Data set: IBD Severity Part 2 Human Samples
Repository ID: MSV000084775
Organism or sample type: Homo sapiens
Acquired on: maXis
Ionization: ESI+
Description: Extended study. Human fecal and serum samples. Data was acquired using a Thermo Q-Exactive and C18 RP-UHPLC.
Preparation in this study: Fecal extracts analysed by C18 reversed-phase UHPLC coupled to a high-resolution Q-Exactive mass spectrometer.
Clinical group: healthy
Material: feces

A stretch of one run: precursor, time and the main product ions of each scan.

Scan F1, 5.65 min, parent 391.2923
abundant at m/z 145.101; 309.258; 199.149; 355.263; 213.164; 149.132; 215.180; 147.117; 201.163.
less abundant at m/z 107.085; 159.116; 105.069; 119.085; 185.132; 133.101; 161.134; 310.261; 121.101; 337.252; 227.178; 109.101; 187.148.

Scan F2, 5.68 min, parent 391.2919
abundant at m/z 145.101; 309.258; 199.149; 149.132; 213.163; 355.264; 310.261; 107.085; 201.164; 159.117; 147.117; 119.085.
less abundant at m/z 337.253; 215.179; 173.132; 131.084; 157.102; 185.134; 121.102; 227.176; 133.100; 105.070.

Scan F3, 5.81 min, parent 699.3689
abundant at m/z 396.133.

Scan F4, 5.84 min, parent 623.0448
abundant at m/z 540.007; 477.991.
less abundant at m/z 558.016; 475.995; 393.969; 455.988; 541.012; 413.975; 331.956; 415.970; 351.961; 289.944; 457.985.

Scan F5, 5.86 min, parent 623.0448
abundant at m/z 540.006; 558.016; 477.987; 475.995.
less abundant at m/z 455.988; 393.970; 415.973; 413.975; 331.956; 289.944; 541.010; 353.957; 351.965; 457.990; 333.951.
low abundance at m/z 559.021; 292.926; 373.966.

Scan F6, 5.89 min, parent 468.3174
abundant at m/z 184.073; 104.107.
less abundant at m/z 86.097; 258.111; 431.248; 449.248; 124.999; 185.075; 285.241; 450.298; 432.254.
low abundance at m/z 161.133; 203.176; 379.083; 83.085; 121.101; 81.068; 240.932; 321.160; 105.112.

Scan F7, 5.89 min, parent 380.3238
abundant at m/z 167.094; 318.278; 180.101; 194.118; 136.078.
less abundant at m/z 181.107; 336.276; 168.098; 349.294; 159.120; 206.927; 222.150; 362.311; 79.053; 337.296; 208.134; 166.087; 178.125; 320.260; 250.185; 319.283; 363.298.

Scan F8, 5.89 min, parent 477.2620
abundant at m/z 449.259; 431.247; 450.262.
less abundant at m/z 413.240; 467.269; 395.231; 432.249; 414.243; 451.263; 433.253.
low abundance at m/z 396.229; 468.277; 164.148; 137.047; 240.103; 435.239; 358.281; 454.255; 399.411; 316.234; 441.310.

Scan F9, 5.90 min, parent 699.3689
abundant at m/z 357.286; 449.247; 538.310; 286.158; 696.410.

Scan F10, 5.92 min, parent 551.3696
abundant at m/z 180.102; 136.112; 259.180.
less abundant at m/z 181.107; 426.280; 260.188; 301.187; 137.116; 427.276; 437.265; 305.187; 124.076.
low abundance at m/z 138.090; 277.152; 432.245; 300.177; 306.191; 307.194; 125.078; 298.140; 367.173; 549.201.

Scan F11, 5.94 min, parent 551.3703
abundant at m/z 180.102; 136.112; 259.180.
less abundant at m/z 426.275; 181.107; 137.117; 305.188; 301.188; 260.185.
low abundance at m/z 202.126; 427.274; 126.089; 134.097; 302.200; 224.943; 124.072; 99.081; 437.262; 452.962; 194.114; 449.246.

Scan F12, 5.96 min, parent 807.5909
abundant at m/z 415.283; 416.286.
less abundant at m/z 433.292; 434.291.
low abundance at m/z 435.302; 357.279; 414.232; 644.014; 358.286; 473.258; 640.667.

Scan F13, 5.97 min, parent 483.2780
abundant at m/z 437.262; 438.266.
less abundant at m/z 299.258; 481.284; 439.268; 155.013; 453.247.
low abundance at m/z 161.130; 71.086; 432.282; 445.244; 193.089; 447.246; 449.241; 417.230.

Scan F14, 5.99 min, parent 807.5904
abundant at m/z 415.282; 416.286.
less abundant at m/z 433.294; 357.279.
low abundance at m/z 434.297; 413.267; 608.419; 358.283; 417.286; 608.918.

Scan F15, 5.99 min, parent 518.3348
abundant at m/z 184.073; 104.107; 449.258.
less abundant at m/z 431.247; 467.268; 86.097; 432.249; 413.234; 450.264; 125.000.
low abundance at m/z 468.278; 105.110; 258.114; 500.315; 395.231; 433.251; 185.078; 414.243; 186.081; 501.308; 124.089; 447.238.

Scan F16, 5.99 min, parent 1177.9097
abundant at m/z 785.591; 357.279; 786.596; 375.288.
less abundant at m/z 358.283; 376.294; 393.297; 767.582; 787.594; 768.585; 394.303.
low abundance at m/z 788.605; 377.294; 783.579; 979.130.

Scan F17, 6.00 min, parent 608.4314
abundant at m/z 357.278.
less abundant at m/z 358.280; 608.424; 431.246; 359.285; 467.266; 449.252; 599.408; 412.276; 450.254.
low abundance at m/z 394.259; 340.273; 421.289; 412.776; 339.264; 149.134; 195.140; 375.290; 579.208; 541.262; 599.917; 432.252.

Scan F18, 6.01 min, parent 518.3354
abundant at m/z 184.073; 449.256; 104.107.
less abundant at m/z 431.247; 467.274; 450.256; 432.246; 124.999; 413.238; 468.272; 447.243; 86.098.
low abundance at m/z 185.078; 451.256; 335.252; 429.232; 500.313; 515.369; 433.257; 395.223; 121.102; 415.282.

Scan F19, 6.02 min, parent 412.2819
abundant at m/z 357.278; 358.281.
less abundant at m/z 238.248; 282.279; 133.102; 247.171; 215.182; 195.135; 119.086; 355.263; 321.257; 221.154; 82.065; 175.152; 161.132; 249.181; 397.311; 198.141; 151.107; 358.221; 275.198; 135.081.

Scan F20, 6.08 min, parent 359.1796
abundant at m/z 156.035; 278.144; 131.001; 293.053; 228.057; 147.031; 337.206.
less abundant at m/z 261.029; 311.063; 135.117; 191.022; 149.012; 237.062; 247.167; 203.025; 177.009; 217.038; 165.043; 95.086; 319.196; 158.992; 167.022.

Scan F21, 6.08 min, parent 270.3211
abundant at m/z 186.222.
less abundant at m/z 184.210.

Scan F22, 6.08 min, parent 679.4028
abundant at m/z 263.237; 337.273; 245.227.
less abundant at m/z 264.240; 338.276; 246.231; 109.102; 95.085; 135.119; 145.049; 81.071; 121.101; 161.133; 123.117; 163.150; 355.280; 137.132; 149.132; 97.100; 179.180.
low abundance at m/z 91.040; 281.245.

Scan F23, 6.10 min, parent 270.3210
abundant at m/z 186.221.
less abundant at m/z 187.226; 136.901.

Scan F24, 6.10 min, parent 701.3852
abundant at m/z 539.317; 575.276; 278.144; 540.339; 195.955; 576.265; 633.295.
less abundant at m/z 359.168.

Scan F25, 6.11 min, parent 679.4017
abundant at m/z 263.238; 245.226; 337.276.
less abundant at m/z 338.277; 95.088; 145.049; 163.149; 135.117; 109.102; 246.228; 151.148; 264.247; 109.025; 141.128; 355.289; 123.115; 165.164; 166.168.
low abundance at m/z 189.159; 500.328; 203.190; 121.100.

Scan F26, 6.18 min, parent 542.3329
abundant at m/z 146.982; 483.246; 337.273; 338.278.
less abundant at m/z 484.258; 86.096; 95.086; 123.115; 485.251; 360.254; 147.118; 362.304; 240.095; 359.263.
low abundance at m/z 400.897; 104.104; 143.112.

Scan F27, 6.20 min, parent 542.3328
abundant at m/z 146.982; 337.273; 483.249.
less abundant at m/z 338.275; 484.250; 164.993; 359.255; 95.085; 104.108; 240.100; 378.284; 475.343.

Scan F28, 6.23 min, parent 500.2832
abundant at m/z 457.234; 337.279.
less abundant at m/z 458.231; 377.268; 195.006; 439.224; 473.192; 359.247; 500.279; 440.230; 459.347; 81.070; 83.086; 162.922; 95.086; 169.020.
low abundance at m/z 145.996.

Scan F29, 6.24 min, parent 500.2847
abundant at m/z 457.232; 337.271.
less abundant at m/z 458.238; 439.227; 338.281; 195.003; 120.966; 176.990; 473.202; 440.239; 175.149.
low abundance at m/z 378.274; 95.086; 145.994; 459.344; 133.103; 346.196; 440.165.

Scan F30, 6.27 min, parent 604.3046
abundant at m/z 104.107; 502.260.
less abundant at m/z 337.206; 483.251; 499.216; 558.283; 559.288; 503.262; 543.327; 473.195; 86.097; 455.191; 439.186; 542.321; 319.199; 443.190; 180.957; 456.180; 355.219; 484.256; 506.731; 461.195.

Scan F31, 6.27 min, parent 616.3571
abundant at m/z 313.272; 540.005; 314.275; 532.301.
less abundant at m/z 558.019; 477.988; 475.997; 206.106; 455.187; 393.965; 104.105; 437.280; 292.926; 515.294; 520.329; 328.029; 331.953; 415.964; 461.201; 483.246; 540.088; 455.987.

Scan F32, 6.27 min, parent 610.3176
abundant at m/z 483.249; 104.107; 542.322.
less abundant at m/z 484.254; 543.330; 337.271; 240.098; 485.257; 533.177; 301.157.
low abundance at m/z 262.078; 105.111; 455.689.

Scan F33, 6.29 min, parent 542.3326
abundant at m/z 483.248; 104.107; 484.251.
less abundant at m/z 146.982; 337.275; 86.097.
low abundance at m/z 473.196; 485.255; 502.327; 338.276; 105.110; 439.223; 184.073; 337.207; 503.331; 359.257; 176.993; 240.100; 107.085.

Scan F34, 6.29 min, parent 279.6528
abundant at m/z 184.073; 104.107; 112.991.
less abundant at m/z 131.002; 162.948; 136.931; 86.096; 180.957; 125.000; 228.978; 210.968; 192.958; 216.978; 198.967; 81.069; 118.920; 166.063; 185.076; 154.943; 95.086; 240.101; 167.044.

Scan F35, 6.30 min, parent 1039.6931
abundant at m/z 520.340; 521.344.
less abundant at m/z 104.107; 542.320.
low abundance at m/z 502.326; 184.074; 534.358; 522.345; 539.318; 623.432; 483.249; 543.332; 520.265; 624.451; 523.349; 605.432.

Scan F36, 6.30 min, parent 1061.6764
abundant at m/z 542.320; 104.108.
less abundant at m/z 543.326; 483.253; 520.336; 544.337.
low abundance at m/z 521.338; 539.309; 543.283.

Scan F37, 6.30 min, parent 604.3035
abundant at m/z 104.107; 502.263; 558.281; 483.247.
less abundant at m/z 473.199; 484.250; 162.946; 455.184; 319.195; 542.317; 604.303; 503.257; 337.208; 314.067; 543.322; 499.211; 105.109; 559.292; 192.093; 67.053; 86.096; 240.101.

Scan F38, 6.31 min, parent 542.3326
abundant at m/z 483.248; 104.107.
less abundant at m/z 484.251; 146.981; 337.273; 86.097.
low abundance at m/z 485.253; 184.076; 439.222; 105.110; 473.203; 337.202; 338.278; 539.319; 483.151; 359.252; 440.228; 212.061; 502.329; 503.331; 502.258.

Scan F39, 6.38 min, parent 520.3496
abundant at m/z 184.073; 104.107.
less abundant at m/z 313.274; 146.982; 459.243; 125.000; 86.097.
low abundance at m/z 518.323; 185.075; 502.326; 105.111; 337.272; 109.101; 71.076; 315.283; 460.255; 85.100; 259.112; 258.099; 87.102; 332.357; 314.271.

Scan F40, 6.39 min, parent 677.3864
abundant at m/z 677.371.

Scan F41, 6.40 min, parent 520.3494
abundant at m/z 184.073; 104.106.
less abundant at m/z 146.982; 313.272; 86.096; 337.270; 95.086; 124.998.
low abundance at m/z 503.330; 518.318; 137.130; 185.075; 98.984; 502.321; 93.074; 60.084; 109.099; 105.113; 459.249; 166.065; 158.014.

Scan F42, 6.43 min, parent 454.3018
abundant at m/z 313.275; 155.011; 314.278; 98.985.
less abundant at m/z 282.279; 216.064; 85.102; 71.086.
low abundance at m/z 315.277; 283.284; 95.085; 109.101; 83.086; 239.235; 257.245; 211.037; 198.054; 156.013; 81.071; 85.065; 127.150; 112.989.

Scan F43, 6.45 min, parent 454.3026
abundant at m/z 313.275; 155.009; 98.984; 282.282.
less abundant at m/z 314.279; 83.087; 85.102; 173.021; 95.085; 71.084; 109.103; 283.282; 97.101; 178.169.
low abundance at m/z 294.235; 165.089; 189.162.

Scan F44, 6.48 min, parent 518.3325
abundant at m/z 459.248; 104.107.
less abundant at m/z 460.251; 146.982; 313.274; 86.096; 184.073; 314.277.
low abundance at m/z 461.256; 478.325; 105.110; 415.218; 176.992; 71.085; 335.257; 462.229; 125.000; 162.948; 479.329; 216.982; 198.969.

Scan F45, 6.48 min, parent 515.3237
abundant at m/z 459.250; 104.107.
less abundant at m/z 460.252; 313.274; 146.981; 478.335; 86.096; 485.777.
low abundance at m/z 105.110; 478.265; 486.273; 184.075; 479.325; 314.286; 359.181; 461.261; 415.221; 513.308; 496.346; 449.194.

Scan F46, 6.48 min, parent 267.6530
abundant at m/z 184.074; 104.107; 112.990.
less abundant at m/z 198.972; 136.930; 86.097; 162.947; 216.978; 125.001; 180.959; 228.978; 131.000; 154.942; 210.965; 149.011; 192.959; 118.923; 172.953; 190.961; 240.104; 139.032; 226.018.

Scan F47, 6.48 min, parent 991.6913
abundant at m/z 496.341; 497.343.
less abundant at m/z 104.107; 518.318; 498.339.
low abundance at m/z 519.321; 184.074; 599.443; 479.332; 600.444; 988.556; 459.245; 478.328; 534.293; 510.351; 182.125; 561.614.

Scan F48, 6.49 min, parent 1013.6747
abundant at m/z 518.323; 104.107.
less abundant at m/z 519.323; 459.245; 497.340; 496.338.
low abundance at m/z 105.112; 894.463; 1010.649.

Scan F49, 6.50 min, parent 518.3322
abundant at m/z 459.249; 104.107; 313.274; 460.252.
less abundant at m/z 146.981; 184.073; 86.096; 314.275.
low abundance at m/z 461.259; 105.110; 478.329; 415.224; 478.259; 176.993; 210.967; 479.324; 81.069; 95.085; 71.073; 254.987.

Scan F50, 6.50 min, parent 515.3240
abundant at m/z 459.249; 104.107.
less abundant at m/z 460.251; 313.274; 478.331.
low abundance at m/z 86.096; 146.981; 486.275; 314.273; 105.110; 184.074; 461.248; 478.260; 485.775; 415.223; 496.326; 131.071.

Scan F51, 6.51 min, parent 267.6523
abundant at m/z 184.073; 104.106; 112.991; 180.958; 86.096.
less abundant at m/z 125.000; 192.958; 216.980; 185.078; 162.948; 172.952; 210.968; 198.970; 136.932; 85.101; 118.921; 105.112; 84.960; 228.979; 149.010; 131.000; 240.028.

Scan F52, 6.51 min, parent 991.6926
abundant at m/z 496.338.
less abundant at m/z 104.106; 497.347; 519.321; 518.322; 823.984.
low abundance at m/z 287.141.

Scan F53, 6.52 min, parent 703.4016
abundant at m/z 104.107; 541.337; 288.032; 518.322; 448.421; 701.412.

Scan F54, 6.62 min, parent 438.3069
abundant at m/z 266.284.
less abundant at m/z 267.287; 284.296; 364.256; 308.892; 81.072; 155.011; 285.288; 98.985.
low abundance at m/z 111.114; 250.939; 98.094; 83.085; 240.101; 145.102; 268.285.

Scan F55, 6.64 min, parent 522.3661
abundant at m/z 184.073; 104.107.
less abundant at m/z 86.096; 125.000; 185.076.
low abundance at m/z 504.346; 339.290; 258.111; 105.109; 505.348; 166.063; 186.077.

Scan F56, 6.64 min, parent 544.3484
abundant at m/z 485.264; 104.107; 486.267.
less abundant at m/z 146.982; 339.289; 487.269; 86.095.
low abundance at m/z 340.293; 504.346; 105.110; 441.233; 184.073; 176.992; 475.216; 221.016; 135.120; 511.786; 485.379; 97.104; 240.105; 185.075; 457.210.

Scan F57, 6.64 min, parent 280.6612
abundant at m/z 184.073; 104.107; 112.990; 180.957.
less abundant at m/z 162.945; 210.969; 86.097; 125.000; 198.969; 131.002; 136.932; 192.957; 109.101; 228.977; 216.975; 149.014; 93.070; 224.106; 96.088; 166.061; 84.962; 172.952.

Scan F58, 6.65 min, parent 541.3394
abundant at m/z 485.264; 104.107.
less abundant at m/z 539.317; 486.267; 146.980.
low abundance at m/z 86.096; 339.290; 105.111; 511.793; 504.350; 512.294; 486.364; 342.658; 87.103; 485.175; 340.284; 441.249; 522.349; 372.180.

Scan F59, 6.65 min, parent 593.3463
abundant at m/z 301.155; 180.102; 302.158.
less abundant at m/z 299.140; 104.108.
low abundance at m/z 181.103; 305.185; 182.107; 303.164; 126.091; 254.991; 97.066; 464.209; 300.143; 591.342; 476.223; 407.500; 272.159; 505.345; 240.094; 467.234.

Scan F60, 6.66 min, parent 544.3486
abundant at m/z 485.264; 104.107; 486.269.
less abundant at m/z 339.290; 146.982; 86.097; 340.292; 487.267.
low abundance at m/z 441.236; 541.325; 105.109; 340.233; 184.069; 341.294; 442.246; 144.085; 361.269; 427.147; 485.173; 318.867; 296.062; 485.338.

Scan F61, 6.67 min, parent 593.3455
abundant at m/z 301.155; 180.102.
less abundant at m/z 302.157; 181.106.
low abundance at m/z 299.137; 303.161; 273.161; 104.108; 300.137; 305.187.

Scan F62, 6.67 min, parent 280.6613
abundant at m/z 184.073; 104.107; 112.990; 86.097.
less abundant at m/z 124.999; 154.940; 139.031; 162.945; 136.931; 198.970; 131.001; 210.966; 192.958; 163.015; 228.980; 172.956; 181.025; 167.023; 258.043; 95.087; 226.016; 149.010.

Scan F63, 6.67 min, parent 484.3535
abundant at m/z 313.274.
less abundant at m/z 314.276; 448.327; 339.270; 98.984; 155.010; 192.103; 104.109; 110.061; 229.158; 449.324; 215.180; 213.169.
low abundance at m/z 109.105; 133.100; 210.969; 340.275; 276.095; 148.125; 95.085; 90.977; 108.096.
